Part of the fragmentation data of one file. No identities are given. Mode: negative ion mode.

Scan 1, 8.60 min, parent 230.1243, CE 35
[212.1117, 999] / [128.0462, 721] / [186.1300, 184] / [101.0691, 140] / [213.1154, 83] / [185.9008, 46] / [184.9667, 40] / [129.0496, 37]

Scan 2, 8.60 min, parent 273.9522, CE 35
[209.9897, 999] / [144.9089, 818] / [128.0349, 207] / [193.9947, 200] / [112.9368, 200] / [162.0226, 145] / [140.9801, 107] / [179.0346, 72] /
[80.9647, 68] / [115.0033, 65] / [127.0509, 63] / [137.0240, 56] / [187.0721, 44] / [96.9597, 44] / [210.9935, 43] / [113.0239, 34] /
[179.8401, 33]

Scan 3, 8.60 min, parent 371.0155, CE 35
[335.0382, 999] / [336.0415, 122]

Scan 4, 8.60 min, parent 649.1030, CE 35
[335.0378, 999] / [511.0698, 451] / [473.0694, 315] / [336.0414, 94] / [373.0379, 70] / [313.0559, 58] / [512.0727, 45] / [219.0266, 42] /
[474.0724, 35] / [233.0059, 34] / [273.0375, 33]

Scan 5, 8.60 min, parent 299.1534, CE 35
[281.1406, 999] / [145.0754, 665] / [153.0700, 173] / [109.0760, 169] / [282.1442, 101] / [199.0101, 97] / [127.0631, 93] / [128.0472, 73]

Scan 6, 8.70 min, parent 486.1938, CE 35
[310.1450, 999] / [442.1995, 103] / [311.1483, 102] / [175.0412, 52]

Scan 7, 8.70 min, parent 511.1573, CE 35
[335.1088, 999] / [336.1124, 148] / [335.0722, 87] / [493.1106, 37]

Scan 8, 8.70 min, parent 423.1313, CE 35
[405.1181, 999] / [406.1215, 173] / [247.0152, 69] / [355.1359, 41] / [247.0824, 32] / [356.0787, 32]

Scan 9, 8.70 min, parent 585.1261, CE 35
[172.9909, 999] / [389.7690, 287] / [540.9638, 240] / [405.0343, 229] / [465.0392, 224] / [487.7378, 174] / [486.8603, 158] / [317.8979, 156] /
[505.7938, 150] / [567.1178, 145] / [321.0519, 139] / [423.8442, 136] / [406.7422, 123] / [464.9401, 121] / [299.0767, 119] / [263.1031, 112] /
[464.0376, 95] / [486.9223, 90] / [390.0587, 90] / [298.0000, 82] / [566.2203, 76] / [406.0374, 73] / [539.1086, 73] / [408.8528, 68] /
[524.8634, 55] / [383.0518, 55] / [433.1083, 54] / [344.8218, 54] / [173.9942, 54] / [446.8551, 51] / [547.0406, 51] / [408.1245, 51] /
[487.1041, 48] / [541.9601, 47] / [505.9044, 43] / [466.0412, 40]

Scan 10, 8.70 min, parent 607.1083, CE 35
[314.0310, 999] / [509.7188, 218] / [428.0422, 84] / [508.8379, 76] / [172.9909, 68] / [315.0341, 62] / [340.0101, 52] / [366.9404, 50] /
[487.0519, 40] / [263.1029, 37] / [510.0131, 36] / [427.0172, 31]

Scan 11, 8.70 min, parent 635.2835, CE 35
[414.1919, 999] / [460.1770, 170] / [415.1955, 151] / [256.1703, 85] / [515.1889, 56] / [349.9617, 54] / [230.0127, 44] / [493.2081, 37] /
[317.1756, 35] / [318.0258, 35] / [370.7838, 34] / [498.0539, 34] / [536.7040, 32]

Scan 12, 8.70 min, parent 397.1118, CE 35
[249.0611, 999] / [271.0430, 974] / [353.1212, 771] / [337.0899, 493] / [197.0062, 313] / [154.9956, 284] / [379.1004, 278] / [167.0320, 261] /
[151.0007, 134] / [221.0792, 128] / [149.0214, 120] / [353.0120, 107] / [127.0395, 105] / [263.0896, 99] / [378.9917, 95] / [254.8559, 75] /
[141.0163, 67] / [338.0935, 60] / [272.0465, 60] / [354.1246, 58] / [250.0645, 57] / [231.0505, 53] / [221.0447, 49] / [279.9593, 46] /
[153.0163, 46] / [163.0241, 43] / [169.0476, 43] / [227.0532, 43] / [321.0951, 38] / [267.9591, 37] / [175.0242, 35] / [352.9283, 32] /
[229.0324, 31]

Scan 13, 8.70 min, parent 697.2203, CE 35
[404.1431, 999] / [263.1030, 145] / [405.1460, 122] / [430.1223, 118]

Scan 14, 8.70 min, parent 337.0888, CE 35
[113.0351, 999] / [161.0397, 779] / [175.0414, 701] / [162.0432, 61] / [95.0233, 33] / [176.0449, 32]

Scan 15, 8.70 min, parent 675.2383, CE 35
[411.1261, 999] / [389.7694, 115] / [412.1290, 105] / [382.1588, 98] / [630.2597, 90] / [412.7592, 55] / [631.2623, 43] / [413.0759, 43] /
[262.8683, 36] / [383.0523, 35]

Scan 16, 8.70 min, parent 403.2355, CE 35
[385.2229, 999] / [227.1869, 289] / [302.9540, 218] / [301.9619, 210] / [300.9591, 185] / [285.1979, 175] / [264.0742, 153] / [175.0415, 140] /
[386.2260, 122] / [155.1224, 116] / [157.0289, 69] / [385.0067, 66] / [343.2082, 61] / [227.1506, 52] / [227.0158, 49] / [367.0097, 44] /
[233.0300, 42] / [193.0541, 34] / [386.0014, 33] / [228.0500, 30] / [129.0311, 30]

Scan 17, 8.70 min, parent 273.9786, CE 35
[210.0101, 999] / [144.9232, 830] / [194.0137, 218] / [112.9480, 198] / [128.0476, 190] / [162.0386, 160] / [192.9997, 64] / [80.9729, 57] /
[231.0680, 56] / [211.0136, 47] / [96.9693, 43] / [179.8577, 31] / [230.9817, 31]

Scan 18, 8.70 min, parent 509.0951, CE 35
[389.7698, 999] / [464.0377, 294] / [377.1210, 174] / [411.1262, 164] / [413.9818, 66] / [389.0850, 42] / [325.9033, 41] / [247.8386, 40] /
[429.7630, 33] / [390.0355, 31] / [263.1033, 31] / [444.0495, 30]

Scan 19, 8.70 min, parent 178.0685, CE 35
[133.9766, 999] / [133.9805, 245]

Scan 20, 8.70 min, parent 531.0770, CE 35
[237.9999, 999] / [468.9837, 102] / [389.7697, 101] / [263.9793, 50] / [469.9820, 30]

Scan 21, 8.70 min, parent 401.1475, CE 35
[300.9593, 999] / [225.0986, 944] / [175.0418, 349] / [384.0039, 177] / [113.0355, 143] / [226.1021, 85] / [163.0923, 81] / [207.0863, 75] /
[264.0437, 72] / [155.0112, 40]

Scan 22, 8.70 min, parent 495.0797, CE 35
[375.1291, 999] / [376.1325, 139] / [396.7873, 132] / [374.8053, 109] / [397.1115, 70] / [227.9822, 66] / [451.0829, 65] / [232.8740, 42] /
[349.9166, 39]

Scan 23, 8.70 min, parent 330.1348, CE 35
[250.1699, 999] / [251.1737, 122] / [189.0057, 110] / [189.1115, 46] / [232.1578, 39]

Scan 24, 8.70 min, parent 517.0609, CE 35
[397.1108, 999] / [396.7869, 284] / [398.1144, 144] / [497.0540, 115] / [254.8557, 114] / [419.0928, 67] / [230.0122, 61] / [341.0870, 49] /
[252.8416, 40] / [396.9222, 40] / [307.0153, 37]

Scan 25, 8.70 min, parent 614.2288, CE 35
[493.2075, 999] / [317.1755, 354] / [516.7366, 188] / [494.2109, 157] / [435.9641, 75] / [318.1789, 56] / [495.0789, 53] / [328.1220, 33]

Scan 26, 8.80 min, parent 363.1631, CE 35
[295.0636, 999] / [296.0428, 124]

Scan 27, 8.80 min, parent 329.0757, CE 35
[261.0876, 999] / [262.0913, 114] / [238.9119, 83] / [283.0697, 82]

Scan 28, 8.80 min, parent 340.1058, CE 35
[165.0111, 999] / [165.9547, 70]

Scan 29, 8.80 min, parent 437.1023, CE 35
[172.9909, 999] / [301.9033, 788] / [263.1033, 493] / [254.8559, 472] / [401.9415, 466] / [419.9928, 434] / [392.9767, 362] / [418.9620, 257] /
[390.7696, 250] / [419.0938, 235] / [420.0455, 231] / [242.0124, 230] / [401.9709, 228] / [261.0747, 221] / [317.0326, 186] / [399.0164, 151] /
[323.0312, 140] / [338.8337, 137] / [151.0394, 131] / [391.9611, 130] / [270.8285, 115] / [377.9352, 104] / [419.0330, 98] / [400.9709, 98] /
[175.0240, 94] / [393.9730, 87] / [357.9056, 86] / [312.8307, 83] / [399.9693, 80] / [339.0057, 72] / [391.0007, 67] / [232.8740, 67] /
[260.8728, 63] / [261.0068, 56] / [299.8891, 56] / [344.9022, 54]

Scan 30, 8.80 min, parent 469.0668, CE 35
[426.0254, 999] / [349.9620, 607] / [371.0988, 436] / [370.7967, 420] / [433.9832, 337] / [349.0543, 311] / [401.1453, 289] / [350.0095, 266] /
[293.1024, 249] / [339.9242, 241] / [422.9945, 211] / [176.0093, 205] / [216.9091, 189] / [433.9158, 176] / [337.0011, 157] / [450.8988, 135] /
[299.8892, 128] / [229.9514, 122] / [423.1268, 120] / [293.0661, 103] / [249.9932, 98] / [292.9649, 97] / [388.7563, 94] / [370.0788, 89] /
[387.9682, 89] / [301.8870, 88] / [425.0168, 88] / [230.0127, 87] / [206.7887, 83] / [289.9188, 78] / [274.9494, 75] / [389.9657, 73] /
[272.8281, 73] / [389.7704, 71] / [422.0026, 70] / [400.7860, 67]
